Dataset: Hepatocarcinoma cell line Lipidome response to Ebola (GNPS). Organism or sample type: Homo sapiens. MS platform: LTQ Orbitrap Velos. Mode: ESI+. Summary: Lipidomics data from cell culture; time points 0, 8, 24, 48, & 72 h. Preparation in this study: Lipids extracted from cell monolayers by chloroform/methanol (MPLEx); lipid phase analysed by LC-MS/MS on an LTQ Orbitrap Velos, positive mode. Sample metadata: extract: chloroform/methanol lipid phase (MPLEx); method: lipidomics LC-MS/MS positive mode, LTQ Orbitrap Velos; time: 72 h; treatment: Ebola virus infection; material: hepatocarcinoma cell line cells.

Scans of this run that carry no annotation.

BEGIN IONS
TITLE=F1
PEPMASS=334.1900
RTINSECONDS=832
97.130 284
99.096 202
101.095 401
113.135 271
123.126 232
131.164 115
139.156 128
141.094 115
149.052 147
157.128 233
167.088 127
169.148 214
171.081 345
193.034 118
226.997 122
257.266 110
274.283 190
276.199 121
288.355 145
299.210 215
316.142 635
317.262 999
END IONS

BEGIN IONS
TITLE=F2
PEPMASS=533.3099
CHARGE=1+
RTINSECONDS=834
123.104 57
271.208 58
311.130 72
329.272 71
343.199 86
360.181 60
403.273 221
445.421 170
457.359 114
459.423 55
471.357 63
473.240 234
475.262 200
487.399 117
489.249 125
497.348 196
498.199 168
514.734 217
515.421 999
516.299 359
521.984 126
524.846 354
END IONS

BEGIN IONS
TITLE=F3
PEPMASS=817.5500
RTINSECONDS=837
219.137 226
411.335 198
457.395 229
459.510 199
501.480 234
573.413 295
585.480 199
629.435 322
685.394 240
687.501 999
719.358 200
729.501 329
743.623 433
744.622 249
757.635 509
758.645 388
759.591 441
761.612 229
773.209 245
785.682 242
799.621 954
800.832 435
END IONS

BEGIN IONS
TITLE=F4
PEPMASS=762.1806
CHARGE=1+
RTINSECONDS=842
133.973 62
146.179 58
149.143 60
184.074 999
185.077 101
233.022 63
346.086 62
378.231 60
421.739 64
512.275 64
579.449 164
585.442 63
703.420 78
END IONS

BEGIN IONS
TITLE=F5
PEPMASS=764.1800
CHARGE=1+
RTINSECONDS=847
184.031 47
475.341 17
519.433 22
575.397 18
623.659 49
625.303 20
633.466 61
634.499 35
639.666 20
675.201 29
703.596 44
704.512 122
705.531 66
713.138 290
719.826 20
727.037 19
728.171 112
729.195 999
730.620 69
745.531 91
746.626 141
747.623 18
END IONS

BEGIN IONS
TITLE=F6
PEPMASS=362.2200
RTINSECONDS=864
95.131 87
97.058 171
99.050 241
111.075 110
113.139 169
115.050 107
121.096 39
123.129 101
157.114 171
181.019 43
232.236 59
271.226 43
286.772 37
299.294 43
302.244 86
318.977 37
320.125 40
326.172 46
327.200 96
343.311 55
344.353 260
345.207 999
END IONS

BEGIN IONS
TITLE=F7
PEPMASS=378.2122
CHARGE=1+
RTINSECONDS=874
84.992 158
95.094 113
97.133 533
99.069 542
101.094 453
111.099 276
112.980 425
115.125 569
123.139 321
137.158 116
141.145 140
157.117 335
231.215 163
248.089 456
318.123 282
321.079 115
331.269 111
342.353 175
343.192 219
359.236 230
360.282 999
361.180 769
END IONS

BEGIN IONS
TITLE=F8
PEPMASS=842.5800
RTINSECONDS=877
184.136 189
337.262 270
463.223 482
485.355 693
486.258 367
586.336 178
657.674 197
662.592 405
702.728 589
712.548 508
744.641 164
755.792 166
768.676 377
783.778 406
784.615 239
791.895 172
793.434 172
823.749 312
824.722 999
825.614 173
833.783 269
834.750 170
END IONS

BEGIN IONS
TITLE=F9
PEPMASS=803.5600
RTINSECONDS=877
108.998 54
133.107 44
184.074 999
201.792 50
205.979 54
219.175 668
220.178 540
250.947 54
308.332 67
401.788 59
441.449 62
576.341 49
614.459 53
625.324 56
638.699 51
715.432 403
716.434 625
END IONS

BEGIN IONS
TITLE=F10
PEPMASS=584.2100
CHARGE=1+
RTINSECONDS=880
163.060 17
237.080 999
238.081 318
239.077 570
311.099 56
312.100 27
313.096 61
END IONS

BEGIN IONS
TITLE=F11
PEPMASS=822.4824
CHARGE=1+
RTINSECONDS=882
386.078 64
482.399 30
483.326 60
494.307 49
518.464 86
549.519 50
551.614 54
577.716 74
604.346 999
634.519 47
636.548 38
637.699 46
692.520 72
720.681 41
735.598 42
737.472 39
762.544 149
763.608 195
766.484 122
777.973 53
803.676 52
804.671 174
END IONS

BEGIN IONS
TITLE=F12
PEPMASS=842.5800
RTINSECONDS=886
197.249 130
287.257 136
335.230 177
425.281 147
438.326 118
480.492 169
485.333 356
493.284 117
494.179 181
545.302 232
552.490 126
632.658 125
657.732 351
684.726 172
711.772 285
733.523 197
775.379 255
782.732 167
783.996 211
784.640 125
807.593 280
824.694 999
END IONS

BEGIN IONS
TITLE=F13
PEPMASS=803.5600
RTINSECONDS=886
96.056 30
102.964 34
145.082 31
171.163 31
184.074 194
200.920 36
206.006 31
219.175 999
220.178 751
221.180 174
228.957 37
300.071 42
323.129 35
334.255 39
380.929 39
519.983 40
600.984 34
615.677 32
622.705 34
716.428 146
719.537 42
END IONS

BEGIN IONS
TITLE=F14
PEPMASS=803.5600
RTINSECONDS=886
203.141 64
204.078 39
219.157 999
220.137 733
221.143 200
505.262 11
506.168 13
560.510 20
561.360 23
562.399 18
617.216 22
618.378 17
673.424 12
674.471 13
715.538 37
716.518 38
729.563 57
730.531 83
784.747 59
785.749 183
786.615 473
END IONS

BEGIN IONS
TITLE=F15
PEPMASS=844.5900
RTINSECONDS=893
222.004 377
443.405 192
562.374 380
570.515 150
659.772 153
700.587 167
713.640 145
714.655 352
724.704 389
743.550 366
757.503 772
784.660 380
785.750 381
786.725 291
788.641 164
791.409 198
800.952 223
806.381 142
809.809 237
826.010 175
826.785 999
827.628 433
END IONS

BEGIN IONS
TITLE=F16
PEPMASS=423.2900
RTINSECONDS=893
251.082 123
252.086 164
308.153 152
309.158 543
310.164 543
311.167 51
350.200 219
351.203 999
352.208 152
404.279 55
423.292 547
END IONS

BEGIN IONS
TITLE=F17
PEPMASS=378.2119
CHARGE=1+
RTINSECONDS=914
97.094 507
99.081 584
111.073 319
113.116 298
115.118 623
123.149 440
139.156 202
141.142 193
142.150 108
155.201 152
157.110 349
181.161 154
192.043 106
248.169 422
262.210 79
318.350 144
319.290 130
336.303 79
343.369 112
359.440 210
360.418 999
361.267 615
END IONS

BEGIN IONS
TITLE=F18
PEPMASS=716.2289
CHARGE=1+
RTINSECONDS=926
147.066 17
149.045 122
163.061 30
184.074 40
207.033 28
221.085 50
223.064 146
225.043 95
237.080 630
267.000 94
281.052 226
285.010 279
297.081 16
299.062 188
311.099 34
324.986 16
341.018 415
355.071 999
359.029 382
371.102 64
415.039 27
429.089 139
END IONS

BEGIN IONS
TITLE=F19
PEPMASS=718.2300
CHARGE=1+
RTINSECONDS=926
149.045 205
184.073 527
223.064 182
237.080 898
238.080 167
239.077 279
281.051 284
282.052 166
285.010 270
286.009 132
287.006 217
299.060 192
341.019 357
342.017 155
343.016 326
355.071 647
356.071 372
357.068 999
359.029 314
360.027 197
361.026 351
431.089 199
END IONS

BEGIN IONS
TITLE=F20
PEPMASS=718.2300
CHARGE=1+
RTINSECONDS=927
223.107 25
281.128 34
297.036 38
299.052 31
355.125 76
356.113 53
357.105 103
371.084 109
372.110 65
373.165 109
429.124 232
430.133 175
431.090 481
445.164 125
446.190 102
447.143 271
521.294 51
652.442 32
653.210 108
667.664 69
669.112 999
683.194 489
END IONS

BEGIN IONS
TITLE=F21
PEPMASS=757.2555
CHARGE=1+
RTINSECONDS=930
95.085 12
110.021 37
120.966 170
121.101 13
135.117 14
207.998 999
209.002 20
219.211 17
239.238 12
313.275 38
413.208 11
415.225 12
549.488 236
550.492 58
571.471 126
572.474 37
589.480 12
658.500 23
659.502 18
669.447 12
END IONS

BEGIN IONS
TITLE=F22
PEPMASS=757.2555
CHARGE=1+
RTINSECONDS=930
207.978 999
208.932 34
313.334 19
426.320 48
500.390 21
549.539 490
550.542 247
571.580 308
572.563 135
589.651 41
590.674 19
615.696 15
627.457 17
658.598 301
659.589 141
669.549 619
670.551 291
738.670 16
739.578 20
END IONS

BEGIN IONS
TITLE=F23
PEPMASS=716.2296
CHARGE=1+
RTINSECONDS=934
123.080 25
149.045 138
163.061 31
184.074 476
207.033 30
221.086 44
223.065 148
225.044 73
237.080 652
267.000 100
281.051 241
285.010 284
299.062 172
311.099 35
341.018 478
355.071 999
359.029 411
371.101 49
429.090 161
491.312 28
598.557 31
704.840 28
END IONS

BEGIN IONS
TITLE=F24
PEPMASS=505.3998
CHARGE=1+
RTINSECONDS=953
291.268 64
330.187 63
333.235 98
335.347 64
347.333 58
375.352 60
407.237 68
417.296 174
425.336 144
428.490 60
429.279 62
445.300 230
447.365 101
459.399 104
461.302 108
463.385 72
469.464 166
470.265 139
487.324 999
488.425 823
496.984 202
505.406 566
END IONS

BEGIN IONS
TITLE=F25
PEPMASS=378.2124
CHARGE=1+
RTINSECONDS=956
95.059 255
97.132 436
99.028 690
109.108 160
111.141 372
115.145 522
121.136 111
123.157 336
141.126 172
142.153 133
155.148 104
157.098 390
164.129 78
195.174 81
219.024 105
248.195 339
311.269 96
342.136 98
343.088 117
359.326 246
360.258 999
361.269 390
END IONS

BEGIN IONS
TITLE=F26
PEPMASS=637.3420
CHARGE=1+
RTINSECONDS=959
225.068 7
243.019 10
255.079 19
281.131 47
293.131 11
297.126 11
311.142 89
315.137 7
319.050 7
337.194 51
353.189 15
355.204 7
367.204 150
375.113 56
385.215 39
417.160 12
431.176 374
432.181 10
449.132 30
525.177 11
581.239 30
637.345 999
END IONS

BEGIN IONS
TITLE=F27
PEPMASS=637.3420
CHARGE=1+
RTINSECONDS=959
225.048 12
255.157 12
281.147 34
297.143 22
311.125 50
315.138 15
319.058 26
337.234 48
353.170 52
355.209 11
367.206 117
371.195 14
375.090 403
385.212 43
417.181 40
431.147 999
431.771 31
449.138 26
525.202 15
581.280 151
605.346 16
619.428 14
END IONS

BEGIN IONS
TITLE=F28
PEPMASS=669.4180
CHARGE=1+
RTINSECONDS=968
221.124 146
279.259 135
308.203 548
309.282 289
362.282 256
381.201 171
423.261 215
425.383 153
481.450 139
483.339 144
511.332 165
525.374 147
539.426 424
569.392 294
571.574 515
593.478 189
609.346 306
611.515 999
613.389 204
650.625 179
651.464 690
652.434 188
END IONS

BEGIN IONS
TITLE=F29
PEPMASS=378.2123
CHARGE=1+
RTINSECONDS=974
99.136 609
101.091 313
109.135 165
111.151 257
113.066 368
115.051 521
125.115 106
137.118 123
141.079 345
142.095 166
155.013 189
157.093 343
159.184 114
231.216 161
248.254 527
318.153 113
319.339 139
320.249 128
332.269 164
359.325 191
360.227 936
361.242 999
END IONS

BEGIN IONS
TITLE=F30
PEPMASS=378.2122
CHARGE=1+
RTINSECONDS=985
95.128 113
97.034 387
99.100 548
101.073 245
111.116 183
113.092 221
115.041 587
121.162 100
123.152 184
140.993 358
155.044 159
157.167 310
171.103 122
195.055 143
231.164 114
248.165 413
318.283 244
342.150 154
343.195 130
350.369 97
360.285 999
361.246 751
END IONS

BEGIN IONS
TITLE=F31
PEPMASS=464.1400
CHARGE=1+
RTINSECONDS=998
118.919 66
140.904 52
147.065 71
149.045 272
151.043 103
250.238 59
316.035 61
341.017 140
342.019 185
343.017 999
359.029 233
360.030 170
361.027 942
395.833 67
431.086 349
END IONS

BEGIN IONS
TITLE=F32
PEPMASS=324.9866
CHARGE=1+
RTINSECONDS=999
123.161 81
138.032 67
149.097 80
151.160 42
163.133 49
167.098 75
177.181 58
181.201 92
183.159 48
197.150 50
205.140 72
211.269 97
219.217 47
235.287 41
261.083 45
265.046 219
267.194 191
279.332 268
289.109 128
293.337 83
306.162 169
307.251 999
END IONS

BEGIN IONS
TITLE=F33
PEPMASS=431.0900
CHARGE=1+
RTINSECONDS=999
147.066 101
149.045 488
150.044 87
151.042 124
167.056 66
169.052 25
207.033 19
225.043 60
226.044 27
227.040 40
324.988 21
325.988 40
326.984 83
341.018 296
342.019 514
343.016 999
343.996 16
344.997 34
359.029 260
360.030 472
361.027 916
431.088 97
END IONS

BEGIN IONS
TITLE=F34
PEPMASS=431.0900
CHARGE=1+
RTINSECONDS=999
341.096 254
342.100 399
343.077 999
359.108 50
360.057 61
361.043 189
413.046 13
END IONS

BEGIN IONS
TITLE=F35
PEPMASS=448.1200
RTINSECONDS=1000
149.045 286
150.050 74
151.041 125
177.186 47
193.962 50
225.046 64
254.909 50
278.863 49
342.021 231
343.016 460
344.016 976
360.029 218
361.028 381
362.027 999
385.197 57
392.830 55
395.175 52
432.087 162
END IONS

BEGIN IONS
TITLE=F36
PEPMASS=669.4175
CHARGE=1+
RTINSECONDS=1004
237.137 29
263.101 32
365.308 49
381.241 28
397.314 35
425.409 41
437.380 35
469.271 30
539.387 43
544.505 32
549.616 108
551.636 32
571.621 662
581.317 31
593.519 32
595.337 37
609.300 88
611.454 999
612.290 53
623.410 40
625.551 31
651.573 136
END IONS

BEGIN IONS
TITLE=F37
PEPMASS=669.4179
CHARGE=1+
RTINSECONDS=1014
325.217 73
413.269 71
425.214 70
453.286 100
467.363 67
481.327 77
543.527 98
544.530 472
545.496 430
549.478 74
571.573 999
581.472 84
593.446 165
595.302 81
597.356 81
609.520 121
611.426 560
620.293 133
633.745 88
650.854 155
651.745 223
652.552 102
END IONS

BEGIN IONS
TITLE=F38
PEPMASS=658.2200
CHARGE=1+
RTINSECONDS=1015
163.061 67
165.057 12
181.071 12
237.080 999
238.081 285
239.077 425
311.099 58
312.099 21
313.096 41
357.070 11
END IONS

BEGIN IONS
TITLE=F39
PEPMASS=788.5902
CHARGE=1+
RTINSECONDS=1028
367.206 43
368.293 29
503.307 23
504.279 11
601.577 132
602.652 180
603.615 999
730.633 912
744.369 13
745.249 20
770.531 17
771.731 15
END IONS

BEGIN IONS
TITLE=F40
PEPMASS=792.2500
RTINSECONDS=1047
184.107 272
281.140 80
298.870 55
355.119 62
357.080 94
371.137 81
372.127 48
373.152 77
429.162 106
430.141 114
431.129 182
445.214 68
447.128 84
503.184 159
504.154 162
505.123 404
521.245 94
727.030 51
732.500 42
741.573 52
743.123 999
757.251 245
END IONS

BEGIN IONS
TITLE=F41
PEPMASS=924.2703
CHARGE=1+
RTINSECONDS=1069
184.074 120
243.170 53
256.811 52
281.050 106
283.019 999
285.010 87
299.061 82
314.952 51
331.285 56
341.020 147
351.114 94
355.071 387
359.029 139
378.882 52
389.136 49
397.790 53
583.622 48
641.551 115
663.542 88
864.450 106
878.868 49
902.851 53
END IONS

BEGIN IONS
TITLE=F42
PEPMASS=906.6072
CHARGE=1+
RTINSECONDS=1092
287.020 849
429.192 183
460.312 175
469.276 176
474.433 279
629.589 301
633.543 221
646.536 177
660.655 245
717.545 170
721.797 207
761.542 176
764.556 224
776.618 333
808.618 252
819.431 289
846.582 599
847.832 371
874.722 277
888.802 999
889.675 894
906.614 632
END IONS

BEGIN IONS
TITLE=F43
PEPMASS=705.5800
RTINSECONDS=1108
184.148 999
185.098 291
186.033 103
687.771 154
END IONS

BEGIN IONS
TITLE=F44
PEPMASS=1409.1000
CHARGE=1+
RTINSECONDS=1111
685.659 29
703.701 739
704.710 246
705.753 179
706.643 756
707.627 15
717.785 39
718.721 11
720.673 82
809.796 14
830.715 13
886.820 84
887.823 161
888.979 218
889.756 999
890.726 21
1350.099 12
END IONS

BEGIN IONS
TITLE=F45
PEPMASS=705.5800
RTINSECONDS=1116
125.000 19
184.073 999
185.077 251
186.078 111
END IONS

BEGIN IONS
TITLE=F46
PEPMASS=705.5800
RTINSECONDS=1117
184.062 999
185.061 246
186.048 89
686.573 62
687.608 106
END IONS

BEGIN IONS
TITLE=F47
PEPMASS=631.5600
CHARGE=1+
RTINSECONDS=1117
205.223 18
271.283 67
272.280 66
273.268 11
342.328 999
343.267 124
345.270 19
346.341 30
395.405 12
396.397 18
END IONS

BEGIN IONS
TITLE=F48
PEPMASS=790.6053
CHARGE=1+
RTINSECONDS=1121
112.934 25
129.123 28
131.087 29
184.074 999
241.890 32
249.910 29
264.266 38
270.735 27
301.021 30
341.309 39
353.731 27
363.288 47
445.911 34
470.433 31
524.553 28
605.541 94
649.521 56
END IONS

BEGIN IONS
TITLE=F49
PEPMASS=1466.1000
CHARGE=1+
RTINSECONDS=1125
732.722 756
733.654 999
734.610 339
746.666 115
747.657 154
748.653 55
818.792 12
915.750 38
916.757 60
917.743 28
1406.147 29
1407.146 32
END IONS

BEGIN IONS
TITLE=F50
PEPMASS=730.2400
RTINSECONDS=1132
184.063 271
237.075 120
311.132 19
385.070 11
445.174 11
459.173 10
681.200 999
711.592 33
END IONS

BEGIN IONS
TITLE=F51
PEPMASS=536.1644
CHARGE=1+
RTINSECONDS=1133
147.066 110
149.045 546
167.056 77
207.032 11
221.085 146
223.064 120
225.043 36
239.095 50
281.052 999
297.083 16
299.062 835
326.966 116
341.018 150
344.977 204
355.071 30
359.029 136
415.037 558
503.108 31
END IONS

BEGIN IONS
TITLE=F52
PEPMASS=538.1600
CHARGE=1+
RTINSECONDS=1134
147.066 184
149.045 991
150.044 122
151.042 252
167.056 123
221.085 159
223.066 132
281.052 894
282.052 466
283.049 999
299.062 780
300.062 365
301.059 837
328.964 192
343.016 177
344.977 122
345.977 106
346.975 320
361.027 176
415.035 109
416.037 145
417.036 838
END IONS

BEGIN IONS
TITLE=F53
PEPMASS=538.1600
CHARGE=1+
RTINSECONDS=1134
281.050 82
282.070 39
283.050 108
299.081 25
300.077 11
301.012 30
504.270 49
505.134 400
520.200 84
521.134 999
521.878 22
END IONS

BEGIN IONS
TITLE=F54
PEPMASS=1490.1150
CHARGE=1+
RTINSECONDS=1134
732.637 902
746.631 128
758.635 999
772.667 142
817.739 10
843.866 12
915.689 56
941.725 66
1431.157 49
END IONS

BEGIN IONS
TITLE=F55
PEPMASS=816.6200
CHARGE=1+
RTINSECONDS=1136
629.603 122
630.725 204
631.617 999
675.549 10
758.612 27
END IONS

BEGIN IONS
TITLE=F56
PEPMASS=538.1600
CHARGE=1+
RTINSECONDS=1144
147.066 222
149.045 984
151.042 270
167.055 133
221.085 156
223.079 114
281.051 916
282.052 393
283.049 999
299.062 706
300.062 335
301.059 807
328.963 172
343.016 231
344.977 109
345.978 106
346.975 401
359.030 91
361.026 175
415.036 92
416.040 112
417.035 730
END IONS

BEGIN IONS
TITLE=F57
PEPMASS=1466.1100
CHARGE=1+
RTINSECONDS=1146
732.685 750
733.638 999
734.603 345
746.671 111
747.666 148
748.633 54
818.773 16
915.679 38
916.718 65
917.710 23
1406.090 29
1407.118 33
END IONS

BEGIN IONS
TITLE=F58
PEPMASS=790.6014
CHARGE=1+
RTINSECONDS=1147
605.675 600
649.632 999
650.244 23
732.679 173
END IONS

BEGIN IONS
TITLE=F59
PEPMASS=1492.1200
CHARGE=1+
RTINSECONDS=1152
732.682 771
733.675 913
734.760 263
746.677 117
747.680 165
748.666 42
758.692 770
759.704 999
760.697 325
772.733 116
773.679 149
774.782 46
818.895 16
844.958 13
915.780 43
916.775 50
917.799 16
941.926 36
942.825 66
943.776 18
1432.270 49
1433.270 49
END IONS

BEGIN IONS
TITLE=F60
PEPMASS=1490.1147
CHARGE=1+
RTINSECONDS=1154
732.649 896
746.679 135
758.661 999
772.692 147
817.746 13
843.767 15
915.704 56
941.724 60
1431.183 51
END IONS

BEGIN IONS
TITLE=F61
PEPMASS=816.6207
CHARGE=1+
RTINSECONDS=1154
476.492 11
629.670 112
630.723 172
631.683 999
675.573 93
756.652 11
757.664 15
758.694 402
773.861 13
END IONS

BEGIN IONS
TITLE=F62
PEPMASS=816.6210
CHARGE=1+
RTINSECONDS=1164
342.371 11
629.649 48
630.699 137
631.606 999
664.687 14
674.684 14
675.563 287
677.621 18
721.808 16
758.637 896
773.380 16
798.871 13
END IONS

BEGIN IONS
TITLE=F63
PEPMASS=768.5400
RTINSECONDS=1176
95.085 37
119.086 30
121.101 33
133.101 30
135.117 24
146.982 364
184.074 386
185.077 34
203.180 48
204.183 32
265.254 35
266.257 38
331.281 27
339.290 212
340.293 296
341.296 132
563.505 194
585.486 430
625.523 84
626.524 211
627.527 999
709.479 259
END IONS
